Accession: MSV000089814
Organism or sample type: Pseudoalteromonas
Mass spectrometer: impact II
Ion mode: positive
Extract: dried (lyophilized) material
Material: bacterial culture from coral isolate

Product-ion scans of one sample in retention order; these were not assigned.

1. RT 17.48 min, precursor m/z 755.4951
+ (<5%) at m/z 753.477, 218.155, 378.263, 109.100.
++ (5-25%) at m/z 221.173, 322.238, 304.228, 614.476, 276.197, 615.481.
+++ (25-60%) at m/z 755.495.
++++ (>60%) at m/z 220.170.

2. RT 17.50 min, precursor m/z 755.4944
+ (<5%) at m/z 615.485, 378.264.
++ (5-25%) at m/z 221.174, 322.240, 304.229, 614.479, 276.198, 753.464.
+++ (25-60%) at m/z 755.497.
++++ (>60%) at m/z 220.170.

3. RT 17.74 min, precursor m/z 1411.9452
+ (<5%) at m/z 693.468, 719.488, 559.472, 237.222, 297.243, 312.263.
++ (5-25%) at m/z 311.258, 549.477, 533.457, 523.466.
+++ (25-60%) at m/z 522.461, 548.475, 1411.948.
++++ (>60%) at m/z 521.457, 547.472.

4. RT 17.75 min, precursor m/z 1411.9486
+ (<5%) at m/z 523.467, 533.457, 237.223.
++ (5-25%) at m/z 311.258, 549.478, 719.486, 693.471.
+++ (25-60%) at m/z 548.477, 1411.950, 522.461.
++++ (>60%) at m/z 521.457, 547.473.

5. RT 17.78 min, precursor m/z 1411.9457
++ (5-25%) at m/z 311.258, 549.480, 693.468, 719.487, 523.462, 690.470.
+++ (25-60%) at m/z 1411.948, 548.476, 522.460.
++++ (>60%) at m/z 521.456, 547.472.

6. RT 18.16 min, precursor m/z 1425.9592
+ (<5%) at m/z 1253.943.
++ (5-25%) at m/z 311.259, 537.479, 707.488, 719.487, 549.478.
+++ (25-60%) at m/z 1425.962, 548.476, 536.475.
++++ (>60%) at m/z 547.472, 535.472.

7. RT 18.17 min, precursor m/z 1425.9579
+ (<5%) at m/z 707.484, 299.259.
++ (5-25%) at m/z 311.259, 537.480, 549.480, 719.486.
+++ (25-60%) at m/z 548.474, 1425.962, 536.475.
++++ (>60%) at m/z 535.472, 547.471.

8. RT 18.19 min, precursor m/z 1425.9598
+ (<5%) at m/z 719.486, 707.486.
++ (5-25%) at m/z 311.258, 549.477, 537.478.
+++ (25-60%) at m/z 548.474, 1425.962, 536.474.
++++ (>60%) at m/z 535.471, 547.471.

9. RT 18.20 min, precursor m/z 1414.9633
+ (<5%) at m/z 707.485, 311.258, 547.472, 299.258, 708.489, 548.472, 688.491.
++ (5-25%) at m/z 1414.967, 537.479.
+++ (25-60%) at m/z 536.475.
++++ (>60%) at m/z 535.472.

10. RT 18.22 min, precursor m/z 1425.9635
+ (<5%) at m/z 719.486, 722.495.
++ (5-25%) at m/z 311.259, 549.481, 537.479, 707.491.
+++ (25-60%) at m/z 548.477, 1425.966, 536.476.
++++ (>60%) at m/z 547.473, 535.473.

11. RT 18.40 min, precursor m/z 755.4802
+ (<5%) at m/z 121.100, 176.992, 135.116, 97.101, 95.085, 81.068.
+++ (25-60%) at m/z 755.481.
++++ (>60%) at m/z 195.003.

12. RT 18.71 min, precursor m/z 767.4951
+ (<5%) at m/z 124.998, 549.488.
++ (5-25%) at m/z 395.305, 499.258, 735.469, 345.255, 426.225, 443.233.
+++ (25-60%) at m/z 767.496, 425.221.
++++ (>60%) at m/z 394.302, 393.298.

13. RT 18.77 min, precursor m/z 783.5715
+ (<5%) at m/z 395.305, 415.275, 281.174.
++ (5-25%) at m/z 394.301, 414.270, 301.141.
+++ (25-60%) at m/z 413.267.
++++ (>60%) at m/z 393.298.

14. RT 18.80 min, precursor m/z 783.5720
+ (<5%) at m/z 395.304, 415.274, 281.173.
++ (5-25%) at m/z 394.302, 414.269, 301.142.
+++ (25-60%) at m/z 413.267.
++++ (>60%) at m/z 393.298.

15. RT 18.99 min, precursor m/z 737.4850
+ (<5%) at m/z 409.226, 549.489, 311.260, 208.074, 109.101.
++ (5-25%) at m/z 347.270, 501.274, 428.240, 445.248, 124.999, 348.274, 220.169.
++++ (>60%) at m/z 737.487, 427.237.

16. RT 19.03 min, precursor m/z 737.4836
+ (<5%) at m/z 124.999, 502.277, 329.259, 735.468, 483.260, 425.221, 208.073, 549.483, 429.242, 258.221, 95.085, 276.195, 446.249.
++ (5-25%) at m/z 501.272, 428.240, 445.246, 409.225, 348.272, 220.171.
+++ (25-60%) at m/z 347.270.
++++ (>60%) at m/z 737.484, 427.236.

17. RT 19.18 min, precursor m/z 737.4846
+ (<5%) at m/z 276.196, 311.259, 329.259, 304.228, 446.251, 208.073, 258.221, 429.242, 410.229, 639.509.
++ (5-25%) at m/z 428.239, 445.246, 409.225, 348.273, 124.999, 220.170, 502.277, 483.262.
+++ (25-60%) at m/z 347.269, 501.273.
++++ (>60%) at m/z 427.236, 737.485.

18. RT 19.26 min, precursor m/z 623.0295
++ (5-25%) at m/z 331.955, 289.943, 415.974, 351.961, 541.014, 457.982, 269.939, 291.938, 274.931, 125.990, 290.926, 353.955, 329.958, 411.980.
+++ (25-60%) at m/z 477.989, 393.972, 455.988, 558.017, 413.976, 475.993.
++++ (>60%) at m/z 623.030, 540.006.

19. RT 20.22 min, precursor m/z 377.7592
+ (<5%) at m/z 95.084, 276.196, 81.068, 234.205, 93.069, 219.186, 83.084, 359.270, 121.101, 97.100, 69.068.
++ (5-25%) at m/z 233.201, 220.169, 238.180, 308.254, 303.243, 94.064, 280.263, 322.257.
+++ (25-60%) at m/z 307.752, 321.254.
++++ (>60%) at m/z 307.250.

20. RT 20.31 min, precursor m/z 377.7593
+ (<5%) at m/z 276.197, 219.186, 95.085, 81.069, 83.085, 93.069, 359.269, 304.245, 69.069, 121.101.
++ (5-25%) at m/z 220.170, 94.064, 303.243, 280.264, 308.254, 238.180, 322.257, 234.204.
+++ (25-60%) at m/z 307.753, 321.254, 233.201.
++++ (>60%) at m/z 307.251.

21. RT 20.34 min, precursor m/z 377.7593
+ (<5%) at m/z 276.196, 95.085, 219.185, 234.204, 83.085, 81.069, 359.268, 93.069, 121.100, 69.069, 304.245.
++ (5-25%) at m/z 233.201, 220.169, 280.264, 308.254, 94.064, 303.243, 238.181, 322.256.
+++ (25-60%) at m/z 307.752, 321.254.
++++ (>60%) at m/z 307.251.

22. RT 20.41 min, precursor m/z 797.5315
+ (<5%) at m/z 187.108.
++ (5-25%) at m/z 795.515, 409.200, 197.080.
++++ (>60%) at m/z 797.529.

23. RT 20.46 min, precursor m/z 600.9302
+ (<5%) at m/z 142.027, 237.224, 83.084.
++ (5-25%) at m/z 321.254, 377.280, 308.255, 378.762, 233.202, 280.264, 303.244, 152.125.
+++ (25-60%) at m/z 377.760, 307.752, 378.262.
++++ (>60%) at m/z 307.251.

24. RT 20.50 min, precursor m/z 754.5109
+ (<5%) at m/z 304.247, 307.755, 197.082, 377.760, 86.059, 564.506, 457.247, 95.084.
++ (5-25%) at m/z 303.245, 276.196, 321.256, 195.003, 307.251, 563.504, 359.269, 631.506, 615.501, 377.280, 311.259.
+++ (25-60%) at m/z 614.498.
++++ (>60%) at m/z 754.513, 613.495.

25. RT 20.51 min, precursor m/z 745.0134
+ (<5%) at m/z 123.117, 237.222, 95.084, 565.511, 135.116, 121.101, 83.084, 280.265.
++ (5-25%) at m/z 195.003, 564.510, 197.081, 378.265, 613.498, 308.255, 742.552, 321.256, 614.500.
+++ (25-60%) at m/z 307.754, 563.504, 575.506, 377.761.
++++ (>60%) at m/z 307.252.

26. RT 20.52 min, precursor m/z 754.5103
+ (<5%) at m/z 377.762, 311.259, 197.081, 378.264, 86.060, 377.281, 304.248, 457.249, 564.507.
++ (5-25%) at m/z 303.244, 321.255, 276.196, 195.002, 307.252, 359.270, 615.501, 563.502, 631.505, 307.753.
+++ (25-60%) at m/z 614.497.
++++ (>60%) at m/z 754.513, 613.494.

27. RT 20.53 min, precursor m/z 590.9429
+ (<5%) at m/z 81.069, 95.085, 135.117, 322.257, 121.101, 109.100, 83.084, 475.257, 97.100, 142.026, 93.069.
++ (5-25%) at m/z 378.262, 321.255, 377.280, 308.254, 233.202, 152.125, 280.264, 378.762.
+++ (25-60%) at m/z 377.760, 307.752.
++++ (>60%) at m/z 307.251.

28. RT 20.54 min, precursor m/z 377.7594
+ (<5%) at m/z 276.196, 219.185, 234.204, 95.085, 81.069, 359.269, 83.084, 93.069, 121.101, 304.245, 69.069.
++ (5-25%) at m/z 233.201, 220.170, 280.263, 94.064, 308.254, 303.243, 238.180, 322.257.
+++ (25-60%) at m/z 307.752, 321.253.
++++ (>60%) at m/z 307.251.

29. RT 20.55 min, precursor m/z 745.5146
+ (<5%) at m/z 123.116, 311.259, 135.116, 121.101.
++ (5-25%) at m/z 197.080, 378.263, 195.003, 564.506, 613.494, 576.510, 377.281, 743.478, 308.254, 95.084, 321.255, 237.222, 280.264.
+++ (25-60%) at m/z 575.502, 307.753, 563.502, 377.761.
++++ (>60%) at m/z 307.251.

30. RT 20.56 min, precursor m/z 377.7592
+ (<5%) at m/z 276.196, 219.185, 234.204, 95.085, 81.069, 83.084, 359.269, 93.069, 304.246, 69.068, 121.100.
++ (5-25%) at m/z 233.201, 220.169, 308.254, 303.243, 280.263, 94.064, 238.180, 322.257.
+++ (25-60%) at m/z 307.752, 321.253.
++++ (>60%) at m/z 307.250.

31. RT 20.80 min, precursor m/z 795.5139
+ (<5%) at m/z 777.501.
++ (5-25%) at m/z 197.081.
++++ (>60%) at m/z 795.514.

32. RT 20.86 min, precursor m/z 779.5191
++ (5-25%) at m/z 197.081, 195.004, 589.520, 95.084.
++++ (>60%) at m/z 779.520.

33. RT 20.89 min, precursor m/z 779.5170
+ (<5%) at m/z 81.069.
++ (5-25%) at m/z 589.519, 197.081, 195.003, 118.086.
++++ (>60%) at m/z 779.520.

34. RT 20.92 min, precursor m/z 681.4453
+ (<5%) at m/z 272.102, 257.078.
++++ (>60%) at m/z 681.448.

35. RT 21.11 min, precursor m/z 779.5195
+ (<5%) at m/z 197.081, 589.521, 195.003, 95.085.
++++ (>60%) at m/z 779.521.

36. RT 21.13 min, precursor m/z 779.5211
+ (<5%) at m/z 197.081, 195.004, 589.519.
++++ (>60%) at m/z 779.520.

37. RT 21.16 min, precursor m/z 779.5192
+ (<5%) at m/z 777.503, 195.004, 197.080, 589.516.
++++ (>60%) at m/z 779.521.

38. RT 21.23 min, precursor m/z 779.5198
+ (<5%) at m/z 589.521, 197.082.
++ (5-25%) at m/z 195.003.
+++ (25-60%) at m/z 777.507.
++++ (>60%) at m/z 779.522.

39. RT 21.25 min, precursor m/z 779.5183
++ (5-25%) at m/z 195.003, 589.526.
+++ (25-60%) at m/z 777.507.
++++ (>60%) at m/z 779.522.

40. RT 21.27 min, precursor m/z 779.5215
+ (<5%) at m/z 95.085.
++ (5-25%) at m/z 195.003, 197.082, 589.521.
++++ (>60%) at m/z 779.522, 777.506.

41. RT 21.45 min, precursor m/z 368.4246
+ (<5%) at m/z 88.075.
++++ (>60%) at m/z 368.424.

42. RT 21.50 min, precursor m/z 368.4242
+ (<5%) at m/z 102.091, 88.075.
++++ (>60%) at m/z 368.425.

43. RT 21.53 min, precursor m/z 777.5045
++ (5-25%) at m/z 197.080, 198.084.
++++ (>60%) at m/z 777.506.

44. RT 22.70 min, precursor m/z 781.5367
+ (<5%) at m/z 272.102.
++ (5-25%) at m/z 409.199, 477.261, 763.525, 195.003, 218.054.
+++ (25-60%) at m/z 779.524.
++++ (>60%) at m/z 781.536.

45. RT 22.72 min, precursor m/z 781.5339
+ (<5%) at m/z 272.103, 218.055.
++ (5-25%) at m/z 195.003, 477.262, 410.205.
+++ (25-60%) at m/z 779.519, 409.199.
++++ (>60%) at m/z 781.537.

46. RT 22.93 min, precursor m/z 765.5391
++++ (>60%) at m/z 765.542.

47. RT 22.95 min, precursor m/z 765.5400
++++ (>60%) at m/z 765.543.

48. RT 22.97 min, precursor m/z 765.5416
+ (<5%) at m/z 627.512, 272.104, 198.084.
++++ (>60%) at m/z 765.542.

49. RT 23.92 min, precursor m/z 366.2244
+ (<5%) at m/z 196.950.
++ (5-25%) at m/z 228.978, 172.952, 118.920, 179.974, 174.946, 197.983, 161.962, 140.924, 364.225.
+++ (25-60%) at m/z 154.941, 192.957, 210.968.
++++ (>60%) at m/z 136.931.

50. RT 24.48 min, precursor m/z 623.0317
++ (5-25%) at m/z 455.988, 475.993, 413.976, 351.958, 415.972, 269.938, 289.943, 125.992, 541.008, 290.927, 333.948, 373.964, 353.957, 395.968, 274.934, 457.982.
+++ (25-60%) at m/z 393.971, 477.990, 558.015, 331.954.
++++ (>60%) at m/z 623.032, 540.007.

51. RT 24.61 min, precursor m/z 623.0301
++ (5-25%) at m/z 413.977, 415.973, 289.943, 351.959, 287.949, 291.940, 125.991, 290.927, 353.956, 391.974, 269.937, 329.959, 186.962, 309.952.
+++ (25-60%) at m/z 393.969, 477.988, 475.992, 455.988, 331.954, 558.017.
++++ (>60%) at m/z 623.031, 540.006.

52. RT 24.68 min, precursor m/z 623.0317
++ (5-25%) at m/z 455.987, 413.977, 331.953, 415.974, 351.960, 289.943, 269.938, 125.991, 311.946, 353.955, 291.939, 290.928, 457.984, 541.010, 329.959, 287.949.
+++ (25-60%) at m/z 393.970, 477.990, 475.993, 558.016.
++++ (>60%) at m/z 623.031, 540.004.

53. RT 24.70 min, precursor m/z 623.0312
++ (5-25%) at m/z 455.988, 558.021, 351.960, 415.973, 269.936, 289.944, 353.955, 457.984, 291.938, 287.948, 292.924, 309.952, 125.991.
+++ (25-60%) at m/z 477.989, 393.971, 475.995, 331.954, 413.978.
++++ (>60%) at m/z 623.031, 540.006.

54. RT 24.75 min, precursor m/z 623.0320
++ (5-25%) at m/z 455.988, 289.943, 351.961, 415.973, 125.991, 373.968, 269.937, 290.931, 333.951, 457.984, 541.007, 353.957, 329.958, 248.981.
+++ (25-60%) at m/z 393.972, 477.989, 558.016, 413.978, 331.953, 475.993.
++++ (>60%) at m/z 623.031, 540.005.

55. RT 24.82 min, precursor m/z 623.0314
++ (5-25%) at m/z 415.972, 475.994, 413.978, 351.960, 125.991, 289.943, 291.939, 290.927, 269.936, 333.949, 395.967, 274.933.
+++ (25-60%) at m/z 477.989, 393.970, 331.953, 558.018, 455.986.
++++ (>60%) at m/z 623.033, 540.006.

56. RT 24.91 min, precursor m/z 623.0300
++ (5-25%) at m/z 331.955, 415.974, 413.976, 351.961, 289.944, 290.926, 291.938, 353.956, 541.009, 269.938, 311.948, 349.966, 373.963, 395.967, 329.959.
+++ (25-60%) at m/z 393.971, 477.989, 475.995, 455.988, 558.018.
++++ (>60%) at m/z 623.032, 540.008.

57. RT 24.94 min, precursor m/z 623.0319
++ (5-25%) at m/z 413.977, 269.939, 415.973, 351.960, 289.944, 291.939, 290.927, 248.981, 125.991, 186.962, 287.949, 395.966, 329.958, 352.946.
+++ (25-60%) at m/z 393.972, 477.990, 455.987, 331.955, 558.017, 475.994.
++++ (>60%) at m/z 623.032, 540.007.

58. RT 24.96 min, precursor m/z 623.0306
++ (5-25%) at m/z 413.976, 415.971, 289.945, 351.961, 125.991, 457.984, 291.941, 353.954, 329.958, 269.937, 290.929, 395.967, 267.941, 373.963.
+++ (25-60%) at m/z 477.990, 393.971, 558.015, 475.994, 455.987, 331.954.
++++ (>60%) at m/z 623.032, 540.006.
